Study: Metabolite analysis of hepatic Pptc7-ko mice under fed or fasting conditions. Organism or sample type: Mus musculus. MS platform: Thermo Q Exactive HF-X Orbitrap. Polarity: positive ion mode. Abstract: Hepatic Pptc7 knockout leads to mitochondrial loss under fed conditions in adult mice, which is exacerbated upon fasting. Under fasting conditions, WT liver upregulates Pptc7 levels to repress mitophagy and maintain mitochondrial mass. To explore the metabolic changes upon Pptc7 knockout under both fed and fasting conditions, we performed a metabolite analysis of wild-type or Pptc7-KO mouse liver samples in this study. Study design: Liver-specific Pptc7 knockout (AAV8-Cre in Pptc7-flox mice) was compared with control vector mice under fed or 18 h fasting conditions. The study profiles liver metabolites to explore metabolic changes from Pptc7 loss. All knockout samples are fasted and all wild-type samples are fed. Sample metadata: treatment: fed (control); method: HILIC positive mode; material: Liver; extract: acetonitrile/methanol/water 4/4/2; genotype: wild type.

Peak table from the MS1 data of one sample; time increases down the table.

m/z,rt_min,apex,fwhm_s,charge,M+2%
175.0226,4.01,4.6e5,25,-,-
386.3265,4.01,3.8e5,9,-,-
104.9927,4.02,2.7e6,7,-,-
382.2950,4.05,4.7e5,11,-,-
150.0760,4.05,4.2e5,18,-,-
126.0663,4.09,7.9e5,20,-,-
81.0453,4.11,1.1e6,5,-,-
272.1855,4.14,7.2e5,13,-,-
356.2792,4.14,5.4e5,10,1,-
358.2951,4.14,3.7e5,13,-,-
361.2340,4.14,3.0e5,9,-,-
234.1887,4.17,5.5e5,11,-,-
104.9927,4.21,2.9e6,91,-,-
216.1417,4.22,2.6e5,12,-,-
186.1852,4.23,4.1e5,12,-,-
293.8957,4.23,3.0e5,87,-,-
98.0718,4.25,7.4e5,4,-,-
774.5329,4.26,9.7e5,43,-,-
329.2795,4.26,4.9e5,22,-,-
200.2009,4.26,4.4e5,13,-,-
129.0772,4.26,4.2e5,49,-,-
353.1867,4.28,1.7e6,45,1,-
139.9147,4.28,1.6e6,376,-,-
328.2480,4.28,9.3e5,11,1,-
186.2216,4.28,5.6e5,18,-,-
224.8922,4.28,3.5e5,257,-,-
330.2637,4.28,3.3e5,16,-,-
865.5279,4.28,2.7e5,37,1,-
248.1679,4.28,7.5e5,11,1,-
226.0821,4.31,5.7e5,27,-,-
112.0872,4.32,2.3e6,72,1,-
333.2006,4.34,3.1e5,47,-,-
775.5364,4.36,4.8e5,47,-,-
217.1910,4.40,2.8e5,13,-,-
400.3171,4.41,2.5e5,15,-,-
157.1700,4.45,3.9e5,14,-,-
228.2686,4.47,4.8e5,10,-,-
228.2322,4.47,4.3e5,14,-,-
345.2568,4.48,4.7e5,12,-,-
321.2028,4.48,3.2e5,14,-,-
164.0567,4.49,5.9e5,28,-,-
182.1903,4.49,4.3e5,15,-,-
232.1188,4.51,8.3e5,11,-,-
814.5349,4.57,2.9e5,26,1,-
201.1597,4.58,6.3e5,31,1,-
131.1566,4.58,4.8e5,14,-,-
792.6048,4.59,3.5e6,9,1,21
505.4110,4.59,8.3e5,14,1,-
216.1416,4.63,1.7e6,10,1,-
305.2255,4.63,3.1e5,9,-,-
98.0717,4.64,6.8e5,4,-,-
149.0185,4.64,6.7e5,57,-,-
200.2372,4.65,2.0e6,12,1,-
81.0453,4.65,9.2e5,5,-,-
300.2896,4.70,1.1e6,28,-,-
289.2484,4.70,1.0e6,14,1,-
282.2790,4.70,9.8e5,18,-,-
270.3153,4.75,4.9e5,20,-,-
166.0975,4.77,4.0e5,17,-,-
375.3367,4.80,3.2e5,23,-,-
280.2634,4.81,2.7e5,18,-,-
298.2738,4.81,2.7e5,19,-,-
98.0717,4.84,7.9e5,8,-,-
799.5111,4.85,4.8e5,112,-,-
286.3103,4.86,8.8e5,13,1,-
81.0453,4.88,1.4e6,8,-,-
113.0713,4.88,5.9e5,9,-,-
175.1263,4.88,4.8e5,13,-,-
174.1488,4.90,2.2e6,24,1,-
172.2059,4.90,5.0e5,11,-,-
123.0555,4.91,2.4e6,227,-,-
276.0875,4.91,2.2e6,21,-,-
242.2841,4.91,4.2e5,16,-,-
292.0613,4.94,5.5e5,16,-,-
446.2535,4.95,3.3e5,139,-,-
360.2854,4.98,3.2e5,13,-,-
330.2831,4.99,1.5e6,15,1,-
316.2845,4.99,4.7e5,18,1,-
200.1644,5.00,5.3e5,15,-,-
81.0453,5.01,8.7e5,6,-,-
98.0718,5.01,5.7e5,5,-,-
258.2791,5.03,2.3e6,17,1,-
156.1383,5.03,7.0e5,71,-,-
155.1542,5.05,3.4e5,24,-,-
317.1718,5.07,5.3e5,14,-,-
214.2529,5.08,2.8e5,25,-,-
211.9963,5.10,1.2e6,42,-,-
694.4957,5.10,1.2e6,105,-,-
188.0562,5.10,4.0e5,13,-,-
123.9409,5.11,1.6e6,128,-,-
227.9702,5.11,4.9e5,43,-,-
79.9903,5.12,2.2e6,102,-,-
74.0971,5.12,9.8e5,188,-,-
695.4990,5.18,6.1e5,93,-,-
298.1145,5.18,4.7e5,26,-,-
305.2255,5.19,1.0e6,14,1,-
432.2379,5.19,1.0e6,171,-,-
162.0583,5.19,3.6e5,93,-,-
81.0453,5.24,1.2e6,6,-,-
98.0717,5.24,6.0e5,9,-,-
